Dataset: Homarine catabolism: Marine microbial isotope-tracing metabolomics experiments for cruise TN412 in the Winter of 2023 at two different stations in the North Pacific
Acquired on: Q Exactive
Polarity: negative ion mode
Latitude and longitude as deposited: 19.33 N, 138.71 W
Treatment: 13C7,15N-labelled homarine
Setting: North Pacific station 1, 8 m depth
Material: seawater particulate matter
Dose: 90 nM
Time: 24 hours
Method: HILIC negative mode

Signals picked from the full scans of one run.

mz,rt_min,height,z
71.013,8.24,5.3e4,-
123.055,8.24,3.9e4,-
239.113,8.29,2.3e4,-
101.980,8.30,3.7e4,-
96.969,8.30,3.6e4,-
143.107,8.32,1.1e5,-
400.868,8.32,3.1e4,-
162.041,8.33,1.8e5,-
159.029,8.33,1.3e5,-
101.023,8.33,3.6e4,-
156.942,8.33,3.4e4,-
61.004,8.35,4.3e4,-
215.009,8.35,3.2e4,-
129.031,8.36,5.2e4,-
134.048,8.36,5.1e4,-
226.951,8.36,3.1e4,-
255.981,8.36,2.9e4,-
116.958,8.36,2.7e4,-
124.004,8.36,2.6e4,-
107.035,8.38,2.1e5,-
109.040,8.38,2.1e5,-
92.024,8.38,1.1e5,-
65.013,8.38,1.1e5,-
82.040,8.38,9.8e4,-
82.029,8.38,7.9e4,-
145.051,8.38,7.7e4,-
133.051,8.38,5.3e4,-
244.906,8.38,4.9e4,-
81.045,8.38,4.3e4,-
190.009,8.38,3.4e4,-
214.082,8.39,1.7e5,-
61.002,8.41,1.3e5,-
146.024,8.41,4.8e4,-
96.969,8.41,4.5e4,-
72.992,8.43,4.8e4,-
61.017,8.44,8.1e4,-
71.013,8.44,3.8e4,-
168.049,8.46,1.2e5,-
103.998,8.47,8.5e4,-
114.935,8.47,4.9e4,-
150.016,8.47,4.9e4,-
211.279,8.47,3.9e4,-
61.027,8.52,8.1e4,-
172.991,8.52,8.0e4,-
94.037,8.52,2.4e4,-
139.016,8.53,1.4e5,-
129.055,8.53,3.6e4,-
115.075,8.55,2.5e5,-
111.019,8.55,5.2e4,-
171.138,8.55,4.8e4,-
151.039,8.55,3.7e4,-
72.008,8.55,3.4e4,-
61.036,8.56,6.5e4,-
293.176,8.56,4.2e4,-
83.024,8.58,2.3e5,-
132.056,8.58,1.7e5,-
91.029,8.58,1.5e5,-
109.040,8.58,1.5e5,-
120.056,8.58,7.8e4,-
92.024,8.58,5.8e4,-
124.051,8.58,3.4e4,-
79.956,8.61,5.0e4,-
82.960,8.63,3.2e4,-
312.012,8.64,1.1e5,-
123.055,8.64,4.9e4,-
96.969,8.64,2.9e4,-
88.987,8.66,1.9e5,-
133.051,8.66,7.8e4,-
105.045,8.66,7.2e4,-
87.008,8.67,4.2e4,-
221.154,8.69,2.7e4,-
214.081,8.70,1.8e5,-
61.003,8.70,1.1e5,-
61.004,8.70,6.9e4,-
93.033,8.72,2.4e5,-
117.928,8.74,6.4e4,-
61.017,8.75,1.2e5,-
199.170,8.75,4.7e4,-
99.019,8.75,4.0e4,-
71.013,8.77,4.8e4,-
164.035,8.77,3.4e4,-
96.984,8.78,3.1e4,-
180.052,8.81,1.4e5,-
95.979,8.83,1.6e5,-
284.268,8.85,5.9e4,-
171.138,8.85,5.0e4,-
310.878,8.85,3.9e4,-
123.901,8.85,3.5e4,-
417.976,8.86,4.2e4,-
222.915,8.88,4.5e4,-
283.629,8.88,4.4e4,-
221.155,8.91,3.5e4,-
122.967,8.92,2.8e5,-
294.904,8.92,1.8e5,-
400.868,8.92,1.6e5,-
334.897,8.92,1.5e5,-
166.957,8.92,1.5e5,-
144.975,8.92,7.9e4,-
250.037,8.92,6.2e4,-
156.942,8.92,5.3e4,-
107.035,8.94,1.8e5,-
132.056,8.94,1.6e5,-
244.906,8.94,4.5e4,-
272.019,8.95,1.0e5,-
101.023,8.95,3.6e4,-
377.983,8.97,8.2e4,-
77.968,8.97,3.2e4,-
139.016,8.98,8.6e4,-
114.935,8.98,5.2e4,-
109.005,8.98,3.0e4,-
226.948,8.98,2.9e4,-
211.278,9.00,3.7e4,-
151.039,9.01,4.5e4,-
90.970,9.03,1.2e5,-
194.905,9.04,1.0e5,-
172.023,9.04,8.9e4,-
61.005,9.04,5.6e4,-
212.017,9.06,6.7e4,-
114.935,9.06,3.5e4,-
146.024,9.07,4.2e4,-
293.176,9.07,3.6e4,-
65.013,9.09,6.6e4,-
154.947,9.11,1.6e5,-
95.975,9.11,6.4e4,-
93.033,9.12,2.5e5,-
83.024,9.12,2.1e5,-
109.040,9.12,1.7e5,-
145.051,9.12,7.8e4,-
92.024,9.12,7.3e4,-
68.013,9.12,7.0e4,-
86.024,9.12,5.3e4,-
82.029,9.12,4.8e4,-
124.051,9.12,3.3e4,-
159.066,9.12,2.6e4,-
123.901,9.14,3.9e4,-
221.155,9.14,3.2e4,-
101.980,9.15,5.0e4,-
121.051,9.15,4.6e4,-
244.906,9.17,3.9e4,-
161.045,9.17,3.2e4,-
107.035,9.20,1.4e5,-
132.056,9.20,1.2e5,-
137.035,9.20,5.7e4,-
204.913,9.20,5.5e4,-
79.956,9.20,4.1e4,-
417.976,9.20,4.0e4,-
167.053,9.21,3.8e4,-
253.093,9.23,1.4e5,-
148.112,9.23,5.0e4,-
174.954,9.23,4.1e4,-
173.957,9.24,4.2e4,-
96.976,9.26,1.1e5,-
310.878,9.26,3.9e4,-
262.907,9.27,4.1e4,-
134.972,9.27,3.3e4,-
80.916,9.31,2.8e5,-
212.876,9.31,3.9e4,-
275.075,9.31,3.1e4,-
206.046,9.32,1.2e5,-
114.935,9.32,4.7e4,-
132.056,9.34,2.1e5,-
91.029,9.34,1.6e5,-
61.018,9.34,5.3e4,-
283.630,9.38,4.2e4,-
61.036,9.40,8.7e4,-
151.025,9.40,7.6e4,-
151.039,9.40,3.4e4,-
115.075,9.41,2.4e5,-
163.896,9.41,1.5e5,-
143.107,9.41,1.2e5,-
96.969,9.41,4.1e4,-
132.056,9.43,1.2e5,-
165.894,9.43,9.5e4,-
120.908,9.43,7.0e4,-
65.013,9.44,6.6e4,-
269.961,9.44,5.6e4,-
212.016,9.44,4.5e4,-
208.110,9.46,8.0e4,-
222.817,9.46,6.6e4,-
124.053,9.46,3.6e4,-
118.910,9.47,8.1e4,-
358.874,9.49,7.9e4,-
101.060,9.51,1.9e5,-
61.017,9.51,1.5e5,-
284.733,9.52,1.2e5,-
169.849,9.52,6.4e4,-
184.007,9.55,4.6e4,-
292.005,9.57,1.3e5,-
290.007,9.57,1.3e5,-
91.021,9.58,2.8e5,-
263.924,9.58,1.9e5,-
141.922,9.58,9.1e4,-
94.992,9.58,7.8e4,-
262.739,9.58,7.4e4,-
80.929,9.60,9.1e4,-
78.931,9.60,7.6e4,-
96.959,9.60,5.4e4,-
162.840,9.61,2.6e5,-
83.024,9.63,2.5e5,-
107.035,9.63,1.8e5,-
